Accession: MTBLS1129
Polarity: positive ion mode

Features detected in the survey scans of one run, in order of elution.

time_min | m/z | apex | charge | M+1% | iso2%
4.12 | 688.619 | 4.3e4 | - | - | -
4.12 | 560.344 | 4.2e4 | 3 | 96 | -
4.12 | 590.190 | 4.2e4 | - | - | -
4.12 | 243.152 | 3.9e4 | - | - | -
4.12 | 692.629 | 3.8e4 | - | - | -
4.12 | 855.520 | 3.7e4 | - | - | -
4.12 | 575.680 | 3.7e4 | - | - | -
4.12 | 680.016 | 3.6e4 | - | - | -
4.12 | 668.607 | 3.0e4 | - | - | -
4.12 | 309.190 | 2.8e4 | - | - | -
4.12 | 861.762 | 2.1e4 | - | - | -
4.12 | 353.217 | 1.8e4 | - | - | -
4.13 | 696.836 | 5.7e4 | - | - | -
4.13 | 870.038 | 5.2e4 | 2 | 170 | -
4.13 | 697.426 | 4.5e4 | - | - | -
4.13 | 696.231 | 4.2e4 | - | - | -
4.13 | 177.112 | 4.1e4 | - | - | -
4.13 | 689.624 | 3.6e4 | - | - | -
4.13 | 697.625 | 3.6e4 | - | - | -
4.13 | 597.363 | 3.5e4 | 3 | 107 | -
4.13 | 584.686 | 3.4e4 | - | - | -
4.13 | 681.016 | 3.2e4 | - | - | -
4.13 | 872.029 | 3.2e4 | - | - | -
4.13 | 689.823 | 2.8e4 | - | - | -
4.13 | 516.315 | 2.5e4 | - | - | -
4.13 | 702.612 | 2.3e4 | - | - | -
4.13 | 585.026 | 6.1e4 | - | - | -
4.13 | 882.536 | 5.6e4 | - | - | -
4.13 | 580.861 | 5.4e4 | - | - | -
4.13 | 881.045 | 5.1e4 | 1 | 56 | 55
4.13 | 584.528 | 4.5e4 | - | - | -
4.13 | 590.546 | 4.5e4 | - | - | -
4.13 | 705.641 | 4.5e4 | - | - | -
4.13 | 582.190 | 4.4e4 | 3 | 72 | -
4.13 | 710.237 | 4.1e4 | - | - | -
4.13 | 882.289 | 3.9e4 | 2 | 121 | -
4.13 | 243.149 | 3.8e4 | - | - | -
4.13 | 591.864 | 3.8e4 | 3 | 119 | -
4.13 | 575.020 | 3.7e4 | 3 | 65 | -
4.13 | 705.036 | 3.5e4 | - | - | -
